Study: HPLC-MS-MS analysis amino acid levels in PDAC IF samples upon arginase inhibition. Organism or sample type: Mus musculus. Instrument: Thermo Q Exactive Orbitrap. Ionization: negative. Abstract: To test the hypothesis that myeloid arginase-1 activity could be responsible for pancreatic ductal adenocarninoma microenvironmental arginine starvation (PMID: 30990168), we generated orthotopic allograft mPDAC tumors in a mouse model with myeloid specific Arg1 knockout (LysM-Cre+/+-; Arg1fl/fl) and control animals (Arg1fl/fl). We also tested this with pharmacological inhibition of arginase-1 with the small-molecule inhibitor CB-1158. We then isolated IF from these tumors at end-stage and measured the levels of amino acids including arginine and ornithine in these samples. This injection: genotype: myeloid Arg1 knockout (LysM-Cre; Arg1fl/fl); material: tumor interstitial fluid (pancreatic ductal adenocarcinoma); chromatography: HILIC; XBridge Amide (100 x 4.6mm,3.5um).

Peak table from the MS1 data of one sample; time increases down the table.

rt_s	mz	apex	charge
683	89.0221	2.2e5	-
683	89.0025	9.0e4	-
683	298.9326	3.4e4	-
683	296.9373	2.8e4	-
683	148.0334	2.8e4	-
683	100.9687	2.6e4	-
683	200.9858	2.5e4	-
683	135.8947	2.4e4	-
683	270.7782	2.1e4	-
683	294.9417	2.0e4	-
683	260.9523	1.9e4	-
683	292.8995	1.9e4	-
683	186.0772	1.9e4	-
685	89.0338	5.4e4	-
685	140.9863	2.4e4	-
685	234.9204	2.4e4	-
685	96.9601	2.1e4	-
686	89.4170	3.7e4	-
686	88.6348	3.5e4	-
686	85.0082	2.5e4	-
688	88.9373	3.0e4	-
688	178.8402	2.3e4	-
689	78.9593	2.8e5	-
689	201.1357	7.5e4	-
689	174.9470	6.4e4	-
689	89.0341	6.4e4	-
689	130.0921	2.2e4	-
691	137.1046	8.1e5	-
691	154.9282	3.6e4	-
691	157.1234	3.1e4	-
691	288.9087	2.4e4	-
691	170.9023	2.2e4	-
691	238.8916	2.0e4	-
693	101.0243	6.0e5	-
693	268.7788	2.6e4	-
693	270.9348	1.9e4	-
694	137.0262	2.5e4	-
695	88.8497	5.1e4	-
695	89.2009	2.1e4	-
700	89.1129	6.5e4	-
700	156.9856	2.8e4	-
701	138.8506	3.7e4	-
701	88.6352	2.2e4	-
701	219.0931	2.1e4	-
703	163.0735	8.3e4	-
703	135.0185	6.4e4	-
703	138.0734	5.6e4	-
703	114.9363	5.3e4	-
703	229.0594	2.7e4	-
703	138.1177	2.0e4	-
703	173.1184	1.9e4	-
704	137.1046	8.3e5	1
704	220.0964	7.0e5	1
704	101.0243	5.4e5	-
704	321.1596	1.2e5	-
704	138.1506	5.9e4	-
704	302.0996	3.2e4	-
704	213.0857	2.5e4	-
704	136.0932	2.2e4	-
704	175.0379	2.2e4	-
704	187.0613	2.0e4	-
704	397.1535	2.0e4	-
706	138.0990	3.9e5	-
706	234.0812	2.3e5	-
706	138.1386	1.4e5	-
706	196.0519	1.1e5	-
706	89.0025	9.3e4	-
706	276.1283	6.1e4	-
706	138.1039	6.0e4	-
706	223.0710	5.6e4	-
706	138.1144	5.2e4	-
706	318.0738	5.0e4	-
706	122.0329	4.8e4	-
706	88.9373	3.0e4	-
706	174.0701	2.6e4	-
706	178.0861	2.1e4	-
706	269.2485	2.1e4	-
706	336.0951	1.9e4	-
707	138.0886	3.4e5	-
707	138.0504	1.7e5	-
707	312.0587	1.4e5	-
707	299.1761	8.5e4	-
707	209.0302	6.3e4	-
707	258.1176	3.3e4	-
707	258.0520	3.1e4	-
707	274.0261	2.8e4	-
707	277.1941	2.6e4	-
707	334.0476	1.9e4	-
709	137.0964	5.5e5	1
709	130.0510	1.2e5	-
709	296.0826	8.6e4	-
709	132.0304	8.4e4	-
709	146.0457	6.4e4	-
709	354.1059	4.9e4	-
709	238.0684	4.0e4	-
709	214.0233	3.0e4	-
709	136.0870	2.7e4	-
709	235.0671	2.7e4	-
709	132.0797	1.9e4	-
710	236.0704	5.6e5	-
